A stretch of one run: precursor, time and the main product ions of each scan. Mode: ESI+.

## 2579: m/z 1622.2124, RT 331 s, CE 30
> 50 % | 184.0734
10–50 % | 86.0965
≤ 10 % | 124.9999, 786.6014, 836.6171, 1622.2018

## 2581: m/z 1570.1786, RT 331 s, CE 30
> 50 % | 184.0734
10–50 % | 86.0965
≤ 10 % | 124.9997, 146.9816, 304.2177, 760.5873, 783.5729, 810.5944, 1570.1832

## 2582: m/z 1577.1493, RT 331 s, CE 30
> 50 % | 184.0734
10–50 % | 86.0965, 185.0771
≤ 10 % | 125.0005, 146.9821, 186.0780, 786.6005, 787.6039

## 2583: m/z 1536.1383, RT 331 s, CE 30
> 50 % | 184.0734
10–50 % | 786.6058
≤ 10 % | 86.0964, 124.9998, 185.0769, 304.2007, 787.6058

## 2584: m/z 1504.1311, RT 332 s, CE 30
> 50 % | 184.0734
10–50 % | 786.6010
≤ 10 % | 86.0964, 124.9999

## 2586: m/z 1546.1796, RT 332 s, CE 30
> 50 % | 184.0733
10–50 % | 760.5852, 786.6008
≤ 10 % | 86.0965, 124.9999, 1546.1801

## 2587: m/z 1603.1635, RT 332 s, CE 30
> 50 % | 146.9819, 184.0734
10–50 % | 86.0965, 304.2209, 625.5103, 808.5831, 809.5826
≤ 10 % | 78.3999, 94.8377, 95.0854, 104.7825, 109.4001, 111.5910, 116.1601, 125.0001, 185.0768, 299.1642, 347.1203, 432.7439, 437.7415, 603.5356, 626.5191, 713.2318, 749.5054, 750.5006, 763.6661, 786.5886, 816.5805, 1137.4062, 1603.1677

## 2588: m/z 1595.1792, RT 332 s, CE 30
> 50 % | 146.9817, 808.5829, 809.5852
10–50 % | 86.0964, 184.0730, 603.5343, 625.5162, 626.5195, 749.5102, 750.5154, 1595.1764
≤ 10 % | 71.0731, 81.0699, 89.8391, 95.0855, 198.0885, 304.1932, 304.2330, 604.5349, 713.0914

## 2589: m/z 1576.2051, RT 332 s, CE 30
> 50 % | 184.0734
10–50 % | 86.0965, 185.0769
≤ 10 % | 125.0000, 186.0777, 786.6013, 787.6046, 788.6068, 789.6147, 1576.2008

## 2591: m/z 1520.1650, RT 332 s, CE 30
> 50 % | 184.0733
≤ 10 % | 86.0965, 124.9999, 185.0771, 735.5714, 760.5844, 761.5871, 786.6025, 787.6078

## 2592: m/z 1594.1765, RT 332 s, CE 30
> 50 % | 146.9817, 808.5827
10–50 % | 86.0964, 603.5368, 625.5167, 749.5088, 1594.1669
≤ 10 % | 71.0730, 81.0700, 89.8389, 95.0858, 184.0733, 198.0895, 304.2084, 465.2388, 800.6140

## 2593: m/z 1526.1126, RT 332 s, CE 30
> 50 % | 146.9818, 808.5826
10–50 % | 86.0964, 184.0735, 603.5323, 625.5151, 749.5079
≤ 10 % | 304.2264, 808.4122

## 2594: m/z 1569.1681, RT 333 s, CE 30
> 50 % | 146.9815, 184.0733
10–50 % | 86.0966, 304.2038, 625.5110, 782.5677, 783.5701, 808.5773, 809.5804
≤ 10 % | 75.2902, 81.0696, 94.4959, 109.5805, 125.0003, 483.1452, 518.7981, 599.5012, 600.5031, 710.9847, 749.5087, 750.5126, 794.6235, 813.9368, 1205.1160, 1408.3239, 1569.1448

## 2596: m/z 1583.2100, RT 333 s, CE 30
> 50 % | 184.0734
10–50 % | 86.0964, 185.0771
≤ 10 % | 124.9998, 186.0779, 304.2126, 787.5994, 788.6084, 796.6119, 797.6184, 1583.2281

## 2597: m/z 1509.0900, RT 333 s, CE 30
> 50 % | 577.5178, 578.5229
10–50 % | 95.0854, 184.0731, 304.2084
≤ 10 % | 71.0859, 81.0700, 83.0855, 97.6406, 98.7146, 107.6762, 109.1015, 118.1755, 121.1014, 146.9813, 148.7214, 153.6213, 393.4908, 605.5603, 606.5593, 688.5102, 713.0495, 1492.1445

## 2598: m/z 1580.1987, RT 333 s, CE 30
> 50 % | 184.0734
10–50 % | 86.0965
≤ 10 % | 124.9999, 185.0768, 786.5999, 787.6025, 794.6068, 795.6089

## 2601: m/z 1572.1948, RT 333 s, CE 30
> 50 % | 184.0733
10–50 % | 86.0964, 786.6006, 787.6038
≤ 10 % | 124.9998, 185.0767

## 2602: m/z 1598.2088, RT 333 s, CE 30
> 50 % | 184.0733
10–50 % | 86.0965
≤ 10 % | 124.9999, 786.6009, 812.6141, 1598.2042

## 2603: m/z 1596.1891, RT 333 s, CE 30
> 50 % | 184.0734
10–50 % | 86.0965, 810.5985
≤ 10 % | 124.9999, 146.9819, 786.5981, 808.5829, 809.5858, 1596.1960

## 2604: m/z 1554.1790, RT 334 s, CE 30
> 50 % | 184.0734
10–50 % | 86.0965, 786.6008
≤ 10 % | 124.9997, 760.5899, 768.5900, 794.6116, 1554.1853

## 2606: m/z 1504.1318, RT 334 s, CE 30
> 50 % | 184.0734
10–50 % | 786.6006
≤ 10 % | 86.0965, 125.0000, 718.5740

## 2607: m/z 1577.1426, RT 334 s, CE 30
> 50 % | 184.0734
10–50 % | 86.0966, 146.9821, 185.0772, 808.5787
≤ 10 % | 125.0001, 186.0772, 304.2052, 625.5128, 786.5981, 787.5963, 789.6039, 809.5901

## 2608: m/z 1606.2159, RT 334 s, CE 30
> 50 % | 184.0734
10–50 % | 86.0965, 786.5995, 820.6204
≤ 10 % | 124.9998, 1606.2184

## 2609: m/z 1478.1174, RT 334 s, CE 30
> 50 % | 184.0735
10–50 % | 760.5831
≤ 10 % | 86.0964, 124.9997, 304.2129, 718.5718

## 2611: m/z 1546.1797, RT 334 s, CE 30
> 50 % | 184.0734
10–50 % | 86.0965
≤ 10 % | 124.9998, 760.5844, 786.6008, 1546.1783

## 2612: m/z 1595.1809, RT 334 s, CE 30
> 50 % | 146.9819, 184.0738, 808.5839, 809.5855
10–50 % | 86.0966, 198.0892, 304.2008, 304.2412, 603.5351, 625.5125, 626.5175, 749.5052, 750.5098
≤ 10 % | 70.2137, 87.9863, 89.6580, 95.0859, 109.1202, 124.9991, 189.3971, 353.4150, 530.7593, 604.5353, 624.9842, 758.0439, 910.2451

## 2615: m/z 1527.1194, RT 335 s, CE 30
> 50 % | 146.9818, 184.0732, 808.5800, 809.5862
10–50 % | 86.0965, 304.2153, 625.5154, 626.5185, 749.5050, 750.5085
≤ 10 % | 79.6971, 83.3153, 95.0857, 137.7893, 161.2606, 164.5845, 185.0761, 193.6498, 308.5112, 603.5355, 712.6249, 801.6783, 1359.7129

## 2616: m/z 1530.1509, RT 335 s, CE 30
> 50 % | 184.0735
≤ 10 % | 86.0965, 125.0001, 718.5721, 812.6123, 1530.1608

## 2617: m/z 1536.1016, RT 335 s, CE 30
> 50 % | 627.5347, 628.5380
10–50 % | 95.0857, 341.3051, 342.3090
≤ 10 % | 71.0856, 79.0543, 81.0698, 83.0856, 85.1013, 91.0544, 93.0696, 97.1014, 105.0700, 109.1012, 119.0856, 133.1009, 184.0734, 203.1796, 330.2791, 768.5576, 769.5582

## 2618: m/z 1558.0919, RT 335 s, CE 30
> 50 % | 184.0734, 627.5355, 790.5348
10–50 % | 81.0701, 95.0856, 120.9663, 164.0082, 185.0771, 341.3059, 649.5164, 747.4948
≤ 10 % | 71.0856, 86.0964, 91.0544, 93.0695, 105.0701, 109.1010, 119.0859, 133.1015, 304.2209, 577.5200, 605.5491, 787.6055, 788.6037

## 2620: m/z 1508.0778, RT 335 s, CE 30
> 50 % | 184.0737, 577.5200, 740.5356, 790.5352
10–50 % | 81.0700, 83.0857, 86.0966, 95.0856, 109.1014, 120.9665, 146.9820, 164.0082, 185.0769, 304.2201, 341.3057, 599.4980, 627.5337, 628.5391, 649.5164, 681.4802, 747.4979
≤ 10 % | 71.0857, 91.0540, 121.1014, 125.0008, 133.1020, 135.1173, 186.0784, 203.1802, 361.2771, 362.2772, 605.5471, 629.5446, 697.4779, 719.5827, 749.8683

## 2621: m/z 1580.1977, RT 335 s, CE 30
> 50 % | 184.0735
≤ 10 % | 86.0964, 124.9998, 185.0766, 812.5034, 812.6198, 813.6239

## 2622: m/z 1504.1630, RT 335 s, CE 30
> 50 % | 184.0734
10–50 % | 786.6010
≤ 10 % | 86.0965, 124.9999, 718.5734, 1504.1711

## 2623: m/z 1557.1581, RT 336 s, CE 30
> 50 % | 184.0734
10–50 % | 185.0768
≤ 10 % | 86.0965, 125.0001, 186.0785, 787.5994, 788.6148

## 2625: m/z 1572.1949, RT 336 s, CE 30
> 50 % | 184.0734
10–50 % | 86.0965, 786.5998
≤ 10 % | 124.9999, 1572.1968

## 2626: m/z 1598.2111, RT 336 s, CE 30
> 50 % | 184.0734
10–50 % | 86.0963
≤ 10 % | 124.9999, 304.2056, 786.6000, 812.6235

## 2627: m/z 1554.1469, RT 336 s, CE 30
> 50 % | 184.0734
10–50 % | 786.6008, 787.6037
≤ 10 % | 86.0964, 124.9999, 185.0769

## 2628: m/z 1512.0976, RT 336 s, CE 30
> 50 % | 603.5344, 627.5344
10–50 % | 81.0699, 95.0855, 184.0734, 341.3052
≤ 10 % | 71.0857, 79.0544, 83.0856, 85.1014, 86.0967, 91.0544, 93.0701, 97.1011, 105.0703, 107.0858, 109.1014, 111.1170, 119.0858, 121.1013, 123.1172, 133.1017, 135.1170, 203.1798, 265.2523, 304.2186, 308.2953, 744.5638, 768.5534

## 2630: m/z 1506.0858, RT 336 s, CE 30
> 50 % | 184.0734
10–50 % | 86.0965, 185.0773, 341.3047, 361.2737, 627.5347
≤ 10 % | 81.0699, 91.0540, 93.0698, 95.0854, 119.0854, 124.9999, 203.1791, 304.2137, 378.2762, 597.5237, 718.5724, 719.5739, 786.5911, 787.5994, 788.6049

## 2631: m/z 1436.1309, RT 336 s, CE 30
> 50 % | 184.0734
10–50 % | 718.5748
≤ 10 % | 86.0965, 124.9999, 577.5193, 1436.1427

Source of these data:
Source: Homo sapiens
Acquired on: Thermo Q Exactive HF hybrid Orbitrap
Study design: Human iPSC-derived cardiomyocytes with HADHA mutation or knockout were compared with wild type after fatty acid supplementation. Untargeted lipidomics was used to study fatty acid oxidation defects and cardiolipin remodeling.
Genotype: wild type
Mass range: highmz
Time: 12 days
Treatment: fatty acid supplementation
Method: reversed phase C18, positive mode
Material: iPSC-derived cardiomyocytes
Project: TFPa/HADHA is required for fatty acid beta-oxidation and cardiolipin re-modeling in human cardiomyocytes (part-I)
